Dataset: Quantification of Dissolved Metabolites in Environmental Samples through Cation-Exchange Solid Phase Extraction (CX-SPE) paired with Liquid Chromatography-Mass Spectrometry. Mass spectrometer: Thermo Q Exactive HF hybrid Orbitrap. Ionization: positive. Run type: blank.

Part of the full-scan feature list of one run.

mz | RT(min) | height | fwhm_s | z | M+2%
213.160 | 1.92 | 2.7e4 | 7 | - | -
130.061 | 1.92 | 2.5e4 | 13 | - | -
140.143 | 1.92 | 2.2e4 | 33 | - | -
230.212 | 1.93 | 3.1e4 | 11 | - | -
366.211 | 1.93 | 2.5e4 | 19 | - | -
163.123 | 1.93 | 2.5e4 | 6 | - | -
318.170 | 1.93 | 2.5e4 | 26 | - | -
101.108 | 1.93 | 2.4e4 | 11 | - | -
196.097 | 1.93 | 2.2e4 | 14 | - | -
141.102 | 1.93 | 2.0e4 | 13 | - | -
382.201 | 1.93 | 1.9e4 | 12 | - | -
125.060 | 1.95 | 3.3e4 | 4 | - | -
120.081 | 1.95 | 3.0e4 | 43 | - | -
512.504 | 1.95 | 2.6e4 | 30 | - | -
371.327 | 1.95 | 2.6e4 | 7 | - | -
145.076 | 1.95 | 2.5e4 | 45 | - | -
708.512 | 1.95 | 2.4e4 | 15 | - | -
289.176 | 1.95 | 2.2e4 | 15 | - | -
188.128 | 1.95 | 2.0e4 | 5 | - | -
108.045 | 1.95 | 1.9e4 | 16 | - | -
61.049 | 1.95 | 1.8e4 | 13 | - | -
328.233 | 1.96 | 8.6e4 | 7 | - | -
343.296 | 1.96 | 7.6e4 | 37 | - | -
298.157 | 1.96 | 3.5e4 | 10 | - | -
253.128 | 1.96 | 3.1e4 | 7 | - | -
318.301 | 1.96 | 2.2e4 | 8 | - | -
128.071 | 1.96 | 2.1e4 | 17 | - | -
313.143 | 1.96 | 2.1e4 | 8 | - | -
234.186 | 1.96 | 2.1e4 | 5 | - | -
410.184 | 1.96 | 1.9e4 | 15 | - | -
192.160 | 1.98 | 5.4e4 | 8 | - | -
125.096 | 1.98 | 5.0e4 | 8 | - | -
235.118 | 1.98 | 4.3e4 | 7 | - | -
179.128 | 1.98 | 3.7e4 | 7 | - | -
383.134 | 1.98 | 2.8e4 | 14 | - | -
411.261 | 1.98 | 2.3e4 | 9 | - | -
331.202 | 1.98 | 2.2e4 | 15 | - | -
227.224 | 1.98 | 2.1e4 | 11 | - | -
370.186 | 1.98 | 2.0e4 | 10 | - | -
288.144 | 1.98 | 1.8e4 | 10 | - | -
143.107 | 1.99 | 8.4e4 | 8 | - | -
371.092 | 1.99 | 3.7e4 | 169 | - | -
86.097 | 1.99 | 2.9e4 | 41 | - | -
185.117 | 1.99 | 2.6e4 | 10 | - | -
147.080 | 1.99 | 2.2e4 | 20 | - | -
137.096 | 2.01 | 6.2e4 | 8 | - | -
198.149 | 2.01 | 5.0e4 | 8 | - | -
151.092 | 2.01 | 4.9e4 | 7 | - | -
717.127 | 2.01 | 2.4e4 | 8 | - | -
139.098 | 2.01 | 2.4e4 | 25 | - | -
216.159 | 2.01 | 2.3e4 | 5 | - | -
240.232 | 2.01 | 1.7e4 | 9 | - | -
165.091 | 2.03 | 7.7e4 | 6 | - | -
492.324 | 2.03 | 6.4e4 | 142 | - | -
148.076 | 2.03 | 3.0e4 | 9 | - | -
181.086 | 2.03 | 2.7e4 | 6 | - | -
221.139 | 2.03 | 2.4e4 | 8 | - | -
262.144 | 2.03 | 1.9e4 | 14 | - | -
213.160 | 2.03 | 1.9e4 | 8 | - | -
164.107 | 2.04 | 6.6e4 | 15 | - | -
296.171 | 2.04 | 6.2e4 | 13 | - | -
297.202 | 2.04 | 3.9e4 | 6 | - | -
111.044 | 2.04 | 2.9e4 | 4 | - | -
210.185 | 2.04 | 2.7e4 | 10 | - | -
226.122 | 2.04 | 2.4e4 | 13 | - | -
116.071 | 2.06 | 5.7e4 | 15 | - | -
261.131 | 2.06 | 3.3e4 | 7 | - | -
372.186 | 2.07 | 2.8e4 | 5 | - | -
89.080 | 2.07 | 2.5e4 | 6 | - | -
101.108 | 2.07 | 1.9e4 | 8 | - | -
191.092 | 2.09 | 6.6e4 | 7 | - | -
254.160 | 2.09 | 3.0e4 | 5 | - | -
146.097 | 2.09 | 2.7e4 | 15 | - | -
196.170 | 2.09 | 2.3e4 | 12 | - | -
680.995 | 2.09 | 2.1e4 | 7 | - | -
258.243 | 2.09 | 2.1e4 | 12 | - | -
352.321 | 2.09 | 1.8e4 | 9 | - | -
238.165 | 2.11 | 3.1e4 | 8 | - | -
722.510 | 2.11 | 3.1e4 | 18 | - | -
226.128 | 2.11 | 2.7e4 | 5 | - | -
240.143 | 2.11 | 2.7e4 | 12 | - | -
411.261 | 2.11 | 2.1e4 | 21 | - | -
371.327 | 2.11 | 1.7e4 | 7 | - | -
358.234 | 2.12 | 2.2e4 | 6 | - | -
247.166 | 2.12 | 2.2e4 | 7 | - | -
85.040 | 2.12 | 2.2e4 | 132 | - | -
256.264 | 2.12 | 2.1e4 | 18 | - | -
167.118 | 2.12 | 2.0e4 | 6 | - | -
78.956 | 2.12 | 1.8e4 | 7 | - | -
217.105 | 2.14 | 6.5e4 | 6 | - | -
216.095 | 2.14 | 2.4e4 | 9 | - | -
279.159 | 2.14 | 2.1e4 | 4 | - | -
108.056 | 2.14 | 1.9e4 | 11 | - | -
318.300 | 2.14 | 1.7e4 | 6 | - | -
130.061 | 2.14 | 1.7e4 | 9 | - | -
141.114 | 2.14 | 1.6e4 | 9 | - | -
253.176 | 2.15 | 2.6e4 | 5 | - | -
386.239 | 2.15 | 2.3e4 | 4 | - | -
187.097 | 2.17 | 8.6e4 | 10 | - | -
341.181 | 2.17 | 8.6e4 | 6 | - | -
204.123 | 2.17 | 8.6e4 | 6 | - | -
209.079 | 2.17 | 2.8e4 | 4 | - | -
228.215 | 2.17 | 2.4e4 | 9 | - | -
136.103 | 2.18 | 4.3e4 | 7 | - | -
261.121 | 2.18 | 2.9e4 | 8 | - | -
100.087 | 2.18 | 2.2e4 | 5 | - | -
372.961 | 2.18 | 2.1e4 | 16 | - | -
313.143 | 2.18 | 2.0e4 | 7 | - | -
505.121 | 2.18 | 2.0e4 | 15 | - | -
218.211 | 2.18 | 1.9e4 | 9 | - | -
155.118 | 2.18 | 1.9e4 | 9 | - | -
121.076 | 2.18 | 1.8e4 | 10 | - | -
149.060 | 2.18 | 1.6e4 | 8 | - | -
133.076 | 2.20 | 2.3e4 | 6 | - | -
181.026 | 2.21 | 6.1e4 | 5 | - | -
134.097 | 2.21 | 2.2e4 | 12 | - | -
227.175 | 2.23 | 4.8e4 | 6 | - | -
184.133 | 2.23 | 3.5e4 | 7 | - | -
312.202 | 2.23 | 2.6e4 | 16 | - | -
96.058 | 2.23 | 1.7e4 | 31 | - | -
155.107 | 2.25 | 8.7e4 | 4 | - | -
232.155 | 2.25 | 8.5e4 | 3 | - | -
169.086 | 2.25 | 7.6e4 | 8 | - | -
132.102 | 2.25 | 7.2e4 | 7 | - | -
245.150 | 2.25 | 5.9e4 | 10 | - | -
174.113 | 2.25 | 5.3e4 | 16 | - | -
158.118 | 2.25 | 5.0e4 | 8 | - | -
147.092 | 2.25 | 4.4e4 | 6 | - | -
225.123 | 2.25 | 4.1e4 | 7 | - | -
227.139 | 2.25 | 3.8e4 | 56 | - | -
156.102 | 2.25 | 3.8e4 | 41 | - | -
209.129 | 2.25 | 3.4e4 | 12 | - | -
140.071 | 2.25 | 3.4e4 | 10 | - | -
299.161 | 2.25 | 3.3e4 | 47 | - | -
198.113 | 2.25 | 3.3e4 | 33 | - | -
106.066 | 2.25 | 3.0e4 | 5 | - | -
172.097 | 2.25 | 2.9e4 | 7 | - | -
246.134 | 2.25 | 2.9e4 | 16 | - | -
260.150 | 2.25 | 2.8e4 | 7 | - | -
179.118 | 2.25 | 2.7e4 | 39 | - | -
67.030 | 2.25 | 2.6e4 | 277 | - | -
202.108 | 2.25 | 2.6e4 | 5 | - | -
216.066 | 2.25 | 2.5e4 | 15 | - | -
226.108 | 2.25 | 2.5e4 | 43 | - | -
183.113 | 2.25 | 2.5e4 | 7 | - | -
143.118 | 2.25 | 2.2e4 | 18 | - | -
180.113 | 2.25 | 2.0e4 | 10 | - | -
380.174 | 2.26 | 9.5e4 | 9 | - | -
142.123 | 2.26 | 8.5e4 | 5 | - | -
218.139 | 2.26 | 7.9e4 | 4 | - | -
138.055 | 2.26 | 7.8e4 | 4 | - | -
359.243 | 2.26 | 7.1e4 | 4 | - | -
173.078 | 2.26 | 6.8e4 | 4 | - | -
82.066 | 2.26 | 5.3e4 | 9 | - | -
247.166 | 2.26 | 5.2e4 | 6 | - | -
181.097 | 2.26 | 5.1e4 | 6 | - | -
154.086 | 2.26 | 4.6e4 | 10 | - | -
210.113 | 2.26 | 4.5e4 | 9 | - | -
186.113 | 2.26 | 4.4e4 | 4 | - | -
167.093 | 2.26 | 3.9e4 | 17 | - | -
81.071 | 2.26 | 3.5e4 | 10 | - | -
127.076 | 2.26 | 3.0e4 | 4 | - | -
175.098 | 2.26 | 2.8e4 | 98 | - | -
141.102 | 2.26 | 2.7e4 | 21 | - | -
137.071 | 2.26 | 2.7e4 | 75 | - | -
216.124 | 2.26 | 2.4e4 | 14 | - | -
191.092 | 2.26 | 2.3e4 | 8 | - | -
120.056 | 2.26 | 2.3e4 | 33 | - | -
137.082 | 2.26 | 2.3e4 | 21 | - | -
394.190 | 2.28 | 8.0e4 | 9 | - | -
230.248 | 2.28 | 7.1e4 | 73 | - | -
142.098 | 2.28 | 5.6e4 | 5 | - | -
169.097 | 2.28 | 2.8e4 | 15 | - | -
164.093 | 2.28 | 2.6e4 | 21 | - | -
158.081 | 2.28 | 2.6e4 | 30 | - | -
244.264 | 2.28 | 2.6e4 | 36 | - | -
145.097 | 2.28 | 2.5e4 | 36 | - | -
178.986 | 2.28 | 1.8e4 | 11 | - | -
506.206 | 2.29 | 4.6e4 | 14 | - | -
438.179 | 2.29 | 4.2e4 | 17 | - | -
123.041 | 2.29 | 4.1e4 | 25 | - | -
330.264 | 2.29 | 2.6e4 | 14 | - | -
170.129 | 2.29 | 2.4e4 | 10 | - | -
194.129 | 2.29 | 2.0e4 | 11 | - | -
198.001 | 2.31 | 4.3e4 | 36 | - | -
280.121 | 2.31 | 4.0e4 | 21 | - | -
474.145 | 2.31 | 3.7e4 | 16 | - | -
550.709 | 2.31 | 2.6e4 | 22 | - | -
453.190 | 2.31 | 1.9e4 | 20 | - | -
94.046 | 2.31 | 1.9e4 | 11 | - | -
208.181 | 2.31 | 1.8e4 | 7 | - | -
152.118 | 2.31 | 1.8e4 | 6 | - | -
164.118 | 2.31 | 1.5e4 | 9 | - | -
198.124 | 2.33 | 5.5e4 | 19 | - | -
315.301 | 2.33 | 4.5e4 | 19 | - | -
297.181 | 2.33 | 4.5e4 | 8 | - | -
315.158 | 2.33 | 3.6e4 | 16 | - | -
195.088 | 2.33 | 2.8e4 | 113 | - | -
251.055 | 2.33 | 2.5e4 | 91 | - | -
251.223 | 2.33 | 2.3e4 | 38 | - | -
